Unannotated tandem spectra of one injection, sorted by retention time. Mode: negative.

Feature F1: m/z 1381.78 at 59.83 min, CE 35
[1382.24, 100]

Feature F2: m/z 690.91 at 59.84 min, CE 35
[513.49, 68];[534.83, 100];[602.38, 51];[623.50, 80];[644.75, 63];[646.42, 52];[667.34, 97];[668.87, 64];[670.94, 43];[672.83, 42]

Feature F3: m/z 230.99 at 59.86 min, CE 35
[92.89, 12];[169.25, 11];[170.95, 9];[185.04, 43];[186.94, 12];[200.89, 15];[210.96, 12];[212.50, 27];[213.15, 100];[215.13, 23]

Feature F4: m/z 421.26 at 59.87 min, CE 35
[213.48, 8];[325.33, 26];[339.19, 9];[353.09, 10];[357.30, 67];[364.10, 9];[375.30, 100];[385.10, 11];[403.51, 18];[412.88, 8]

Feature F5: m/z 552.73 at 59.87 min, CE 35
[201.83, 15];[221.72, 100];[454.42, 25];[455.61, 80];[456.30, 78];[457.26, 29];[462.65, 19];[506.22, 26];[516.18, 47];[534.72, 45]

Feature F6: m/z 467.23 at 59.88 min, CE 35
[338.92, 25];[420.49, 41];[421.37, 100];[422.89, 22];[431.53, 23];[440.75, 26];[448.80, 30];[449.51, 70];[457.73, 35];[458.62, 52]

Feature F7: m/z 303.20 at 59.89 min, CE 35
[285.23, 100];[287.35, 4]

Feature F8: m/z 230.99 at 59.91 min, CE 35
[98.89, 16];[131.07, 33];[136.95, 13];[174.20, 30];[185.06, 100];[186.06, 21];[186.93, 62];[190.94, 22];[213.15, 84];[230.91, 21]

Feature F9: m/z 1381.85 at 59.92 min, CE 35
[906.48, 100];[1368.86, 41]

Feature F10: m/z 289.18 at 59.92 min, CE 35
[227.15, 3];[245.09, 2];[271.27, 100];[273.32, 2]

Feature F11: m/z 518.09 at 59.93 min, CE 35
[439.87, 10];[445.74, 23];[446.45, 14];[455.23, 35];[472.10, 17];[480.13, 9];[482.19, 100];[487.43, 11];[499.93, 30];[509.08, 18]

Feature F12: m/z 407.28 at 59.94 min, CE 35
[292.89, 16];[293.96, 7];[310.94, 100];[312.06, 17];[343.24, 23];[361.38, 38];[363.29, 4];[371.19, 6];[389.19, 53];[390.01, 7]

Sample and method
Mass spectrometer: LTQ-FT (Thermo Fisher Scientific)
This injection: a blank or control run
Study: LC-MS analysis of parsley
Accession: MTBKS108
